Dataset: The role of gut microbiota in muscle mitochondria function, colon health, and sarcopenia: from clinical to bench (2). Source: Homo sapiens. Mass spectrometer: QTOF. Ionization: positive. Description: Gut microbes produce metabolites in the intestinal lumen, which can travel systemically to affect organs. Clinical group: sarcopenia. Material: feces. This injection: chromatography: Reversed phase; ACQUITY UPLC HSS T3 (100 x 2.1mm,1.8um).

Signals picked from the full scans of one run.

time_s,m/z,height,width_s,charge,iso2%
504,281.247,1.1e3,38,-,-
504,269.212,3.8e2,4,-,-
504,346.258,3.7e2,14,-,-
504,468.369,6.3e2,3,-,-
504,311.221,4.4e2,29,-,-
506,289.141,4.2e2,3,-,-
506,149.060,2.7e2,2,-,-
506,570.456,2.5e2,3,-,-
506,314.268,1.0e3,28,-,-
506,338.968,4.2e2,25,-,-
506,95.085,2.5e2,5,-,-
507,280.236,2.7e2,7,-,-
507,262.981,6.7e2,42,-,-
507,291.193,4.4e2,23,-,-
508,466.292,4.6e2,2,-,-
508,229.141,3.9e2,7,-,-
509,333.203,6.6e2,47,-,-
509,82.998,2.9e2,6,-,-
510,468.367,5.5e2,2,-,-
510,256.964,1.1e3,17,-,-
510,414.237,6.6e2,3,-,-
510,400.378,5.1e2,3,-,-
510,332.280,4.7e2,51,-,-
511,415.211,1.0e3,3,-,-
511,335.219,5.1e2,88,-,-
511,158.997,3.3e2,8,-,-
512,101.950,1.0e3,50,-,-
512,298.246,4.2e2,48,-,-
512,240.987,2.9e2,14,-,-
513,328.247,3.3e2,11,-,-
513,305.303,2.9e2,21,-,-
514,321.240,7.5e2,53,-,-
514,158.964,3.3e2,5,-,-
515,89.060,2.9e2,6,-,-
517,337.235,1.1e3,42,-,-
517,207.159,3.6e2,11,-,-
518,82.998,3.1e2,2,-,-
518,142.976,6.0e2,39,-,-
518,529.889,5.5e2,143,-,-
518,445.331,5.3e2,2,-,-
518,186.119,3.0e2,12,-,-
519,245.151,1.2e3,3,-,-
520,94.041,5.1e2,161,-,-
520,444.367,6.4e2,8,-,-
521,498.255,4.5e2,2,-,-
521,492.245,3.6e2,2,-,-
523,158.964,3.3e2,3,-,-
524,229.141,4.7e2,5,-,-
524,600.415,3.1e2,13,-,-
525,328.248,3.2e2,9,-,-
526,472.279,6.6e2,4,-,-
527,518.321,9.2e2,4,-,-
528,501.354,4.3e2,16,-,-
529,291.194,3.3e2,8,-,-
530,351.214,5.4e2,62,-,-
531,82.999,2.3e2,2,-,-
532,425.342,2.5e2,4,-,-
533,186.119,3.9e2,6,-,-
533,158.964,3.5e2,18,-,-
534,338.967,3.2e2,4,-,-
534,397.328,2.8e2,13,-,-
535,296.258,4.9e2,5,-,-
535,570.915,2.9e2,3,-,-
535,157.974,5.8e2,60,-,-
537,443.351,3.7e2,14,-,-
538,570.915,3.4e2,11,-,-
539,480.307,5.9e2,10,-,-
540,367.284,1.1e3,8,1,-
540,389.266,9.1e2,7,-,-
541,207.159,3.3e2,30,-,-
542,438.297,5.6e2,4,-,-
542,457.277,5.1e2,15,-,-
542,186.119,2.6e2,7,-,-
543,323.258,3.4e2,3,-,-
543,526.431,3.0e2,25,-,-
543,427.359,5.8e2,8,-,-
543,89.060,3.5e2,10,-,-
544,452.321,5.1e2,15,-,-
544,293.210,4.7e2,52,-,-
544,522.355,3.7e2,3,-,-
545,311.222,2.7e2,8,-,-
547,501.225,2.7e2,3,-,-
547,228.196,2.5e2,4,-,-
548,482.359,3.4e2,3,-,-
550,570.455,2.4e2,3,-,-
552,570.915,3.0e2,5,-,-
554,358.367,3.8e2,4,-,-
554,229.141,4.2e2,53,-,-
554,293.211,3.6e2,7,-,-
554,186.119,3.6e2,10,-,-
555,295.227,8.3e2,5,-,-
556,501.355,1.2e3,9,1,-
556,443.351,1.1e3,6,1,-
556,425.341,7.5e2,3,-,-
557,322.273,3.0e2,2,-,-
557,452.371,5.7e2,7,-,-
558,482.404,2.7e2,3,-,-
558,298.246,2.6e2,7,-,-
559,107.967,9.1e2,62,-,-
559,409.198,4.5e2,2,-,-
560,104.993,1.3e3,80,-,-
560,387.215,4.3e2,2,-,-
560,281.172,3.4e2,3,-,-
560,163.133,6.3e2,85,-,-
561,532.336,8.5e2,5,-,-
561,453.319,5.8e2,3,-,-
563,80.948,5.3e2,79,-,-
563,497.323,1.0e3,3,-,-
563,395.276,3.7e2,4,-,-
564,486.295,7.7e2,4,-,-
565,142.977,3.1e2,8,-,-
566,135.117,3.8e2,2,-,-
566,765.265,3.7e2,3,-,-
566,81.070,3.2e2,3,-,-
566,526.431,2.7e2,4,-,-
566,744.335,6.3e2,3,-,-
566,337.143,4.7e2,2,-,-
566,355.154,4.3e2,3,-,-
567,375.250,7.6e2,4,-,-
567,353.269,7.1e2,4,-,-
567,570.457,2.7e2,21,-,-
568,223.169,7.1e2,4,-,-
568,186.119,3.7e2,6,-,-
569,298.246,2.9e2,9,-,-
570,320.228,3.9e2,10,-,-
571,501.356,3.5e2,5,-,-
572,207.158,3.3e2,8,-,-
573,301.141,1.0e3,5,-,-
574,149.023,1.2e3,5,-,-
574,279.158,7.9e2,4,-,-
574,351.213,2.9e2,11,-,-
575,441.260,4.7e2,9,-,-
577,452.318,4.4e2,10,-,-
577,395.276,3.9e2,2,-,-
577,570.916,2.9e2,4,-,-
580,218.021,7.8e2,3,-,-
580,400.211,4.7e2,3,-,-
580,186.119,2.8e2,7,-,-
580,393.110,7.1e2,3,-,-
580,413.207,5.2e2,3,-,-
580,238.995,4.8e2,3,-,-
581,749.291,5.1e2,3,-,-
582,153.127,4.2e2,2,-,-
583,511.233,8.4e2,3,-,-
583,471.346,6.0e2,3,-,-
584,897.489,1.1e3,2,1,-
584,546.352,6.5e2,2,-,-
584,775.582,5.6e2,2,-,-
585,415.260,7.9e2,2,-,-
585,324.290,7.6e2,3,-,-
585,364.282,7.1e2,3,-,-
586,482.404,2.9e2,5,-,-
586,503.333,2.5e2,3,-,-
588,137.133,7.5e2,4,-,-
588,356.185,5.6e2,2,-,-
588,305.245,3.0e2,4,-,-
588,749.291,7.2e2,3,-,-
588,229.142,3.3e2,4,-,-
589,153.127,4.0e2,4,-,-
589,427.244,3.2e2,5,-,-
590,429.322,2.7e2,5,-,-
590,570.455,3.0e2,9,-,-
591,323.255,1.1e3,3,-,-
591,645.501,5.9e2,4,-,-
591,639.484,3.3e2,2,-,-
591,265.252,6.4e2,3,-,-
592,553.280,1.2e3,3,1,-
593,337.235,2.5e2,3,-,-
594,349.273,9.2e2,7,-,-
594,163.133,5.0e2,54,-,-
595,158.964,3.9e2,17,-,-
595,455.314,2.6e2,3,-,-
595,457.289,3.5e2,3,-,-
596,346.271,8.6e2,3,-,-
596,228.129,6.4e2,12,-,-
597,101.071,3.1e2,3,-,-
597,454.389,6.1e2,10,-,-
597,335.219,3.1e2,11,-,-
598,104.993,6.5e2,22,-,-
598,552.272,5.5e2,3,-,-
598,207.159,3.4e2,14,-,-
599,295.227,3.3e2,22,-,-
599,186.119,2.3e2,3,-,-
599,427.244,8.5e2,3,-,-
599,570.915,3.2e2,7,-,-
599,732.545,3.1e2,7,-,-
600,524.370,6.7e2,6,-,-
600,688.519,5.2e2,7,-,-
600,80.948,4.0e2,18,-,-
601,482.404,3.2e2,14,-,-
602,644.493,8.1e2,8,1,-
604,455.333,1.1e3,6,-,-
604,579.160,2.7e2,2,-,-
604,605.423,4.5e2,4,-,-
605,433.331,4.7e2,3,-,-
605,281.247,9.9e2,4,-,-
605,299.258,9.4e2,4,-,-
605,561.396,5.0e2,6,-,-
606,549.367,5.4e2,2,-,-
606,229.141,3.3e2,15,-,-
